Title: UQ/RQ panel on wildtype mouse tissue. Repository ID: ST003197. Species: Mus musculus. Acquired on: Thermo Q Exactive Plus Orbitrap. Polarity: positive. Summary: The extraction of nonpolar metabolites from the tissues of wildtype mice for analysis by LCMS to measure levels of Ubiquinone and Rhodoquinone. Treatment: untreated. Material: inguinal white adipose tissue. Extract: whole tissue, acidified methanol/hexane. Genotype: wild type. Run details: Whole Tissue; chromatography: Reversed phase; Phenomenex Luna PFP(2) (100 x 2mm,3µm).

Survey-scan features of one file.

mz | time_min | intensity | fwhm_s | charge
744.6 | 4.54 | 8.7e4 | 2 | 1
692.5 | 4.54 | 8.5e4 | 3 | 1
758.6 | 4.54 | 8.5e4 | 4 | 1
615.6 | 4.54 | 8.1e4 | 6 | 1
725.5 | 4.54 | 7.9e4 | 6 | 1
659.5 | 4.54 | 7.7e4 | 3 | -
957.7 | 4.54 | 7.2e4 | 4 | -
939.7 | 4.54 | 6.8e4 | 17 | -
772.6 | 4.54 | 6.7e4 | 7 | 1
624.6 | 4.54 | 6.2e4 | 4 | 1
715.6 | 4.54 | 6.0e4 | 3 | -
742.6 | 4.54 | 5.9e4 | 3 | 1
714.6 | 4.54 | 5.6e4 | 4 | -
652.5 | 4.54 | 5.5e4 | 2 | -
787.6 | 4.54 | 5.5e4 | 12 | -
983.7 | 4.54 | 5.4e4 | 3 | 1
660.6 | 4.54 | 5.3e4 | 2 | -
608.4 | 4.54 | 5.2e4 | 2 | 1
757.6 | 4.54 | 4.9e4 | 6 | -
700.6 | 4.55 | 1.5e5 | 4 | 1
674.5 | 4.55 | 1.4e5 | 2 | 1
610.6 | 4.55 | 1.1e5 | 4 | 1
718.6 | 4.55 | 1.1e5 | 2 | -
631.5 | 4.55 | 1.1e5 | 4 | -
746.6 | 4.55 | 7.5e4 | 4 | 1
698.6 | 4.55 | 6.8e4 | 3 | 1
871.7 | 4.55 | 6.7e4 | 23 | -
724.6 | 4.55 | 6.0e4 | 6 | 1
729.6 | 4.55 | 5.7e4 | 6 | -
877.7 | 4.55 | 5.3e4 | 6 | -
680.6 | 4.55 | 5.1e4 | 13 | -
703.6 | 4.56 | 6.3e4 | 4 | 1
750.6 | 4.56 | 5.2e4 | 9 | 1
604.5 | 4.59 | 6.3e4 | 7 | 1
647.5 | 4.60 | 1.9e5 | 3 | 1
961.8 | 4.60 | 7.7e4 | 4 | -
722.6 | 4.60 | 5.9e4 | 12 | 1
727.6 | 4.61 | 7.9e4 | 2 | -
696.6 | 4.61 | 7.7e4 | 7 | 1
726.6 | 4.61 | 7.5e4 | 5 | -
786.6 | 4.61 | 5.4e4 | 9 | -
601.5 | 4.63 | 2.1e5 | 3 | 1
641.5 | 4.63 | 1.3e5 | 2 | 1
636.6 | 4.63 | 1.1e5 | 2 | 1
615.5 | 4.63 | 1.0e5 | 3 | 1
619.5 | 4.63 | 9.9e4 | 3 | 1
944.7 | 4.63 | 9.1e4 | 4 | -
635.0 | 4.63 | 8.7e4 | 4 | 1
635.5 | 4.63 | 8.2e4 | 4 | -
719.5 | 4.63 | 7.8e4 | 4 | 1
657.5 | 4.63 | 7.5e4 | 4 | -
622.0 | 4.63 | 6.0e4 | 4 | 1
648.0 | 4.63 | 5.1e4 | 3 | 1
931.2 | 4.63 | 4.9e4 | 3 | 1
663.5 | 4.65 | 1.8e6 | 2 | -
879.7 | 4.65 | 1.8e5 | 4 | 1
853.6 | 4.65 | 1.4e5 | 4 | -
839.7 | 4.65 | 6.1e4 | 18 | -
618.6 | 4.65 | 5.5e4 | 3 | -
841.7 | 4.65 | 5.5e4 | 23 | 1
778.7 | 4.65 | 4.8e4 | 3 | 1
664.5 | 4.66 | 1.9e6 | 2 | -
924.3 | 4.66 | 2.3e5 | 3 | 1
702.6 | 4.66 | 2.0e5 | 3 | 1
607.4 | 4.66 | 8.4e4 | 2 | -
707.5 | 4.66 | 8.1e4 | 4 | -
666.5 | 4.66 | 7.1e4 | 2 | -
671.5 | 4.66 | 6.8e4 | 7 | -
676.5 | 4.66 | 5.8e4 | 2 | 1
645.5 | 4.66 | 4.9e4 | 3 | -
708.5 | 4.67 | 4.0e6 | 2 | 1
680.5 | 4.67 | 2.9e6 | 2 | -
724.5 | 4.67 | 2.2e5 | 3 | 1
926.3 | 4.67 | 2.0e5 | 3 | 1
723.5 | 4.67 | 1.3e5 | 4 | -
696.5 | 4.67 | 1.2e5 | 3 | -
697.5 | 4.67 | 1.1e5 | 3 | 1
679.5 | 4.67 | 7.8e4 | 4 | 1
872.7 | 4.67 | 7.1e4 | 6 | -
664.5 | 4.68 | 5.8e6 | 2 | -
685.4 | 4.68 | 2.2e6 | 4 | 1
681.5 | 4.68 | 2.2e6 | 2 | 1
623.4 | 4.68 | 6.0e5 | 2 | 1
680.5 | 4.69 | 7.1e6 | 4 | 1
701.4 | 4.69 | 1.2e6 | 4 | 1
702.4 | 4.69 | 5.4e5 | 4 | 1
663.7 | 4.69 | 1.0e5 | 4 | 1
774.6 | 4.69 | 6.8e4 | 4 | -
706.5 | 4.69 | 5.9e4 | 4 | -
663.5 | 4.70 | 2.0e7 | 4 | 1
664.5 | 4.70 | 9.3e6 | 2 | 1
708.5 | 4.70 | 4.8e6 | 3 | 1
736.5 | 4.70 | 1.8e6 | 4 | 1
750.5 | 4.70 | 6.6e5 | 5 | 1
607.4 | 4.70 | 5.9e5 | 3 | 1
726.5 | 4.70 | 3.2e5 | 4 | 1
762.6 | 4.70 | 3.0e5 | 4 | 1
792.6 | 4.70 | 2.3e5 | 4 | 1
731.5 | 4.70 | 2.1e5 | 5 | 1
807.4 | 4.70 | 1.8e5 | 3 | 1
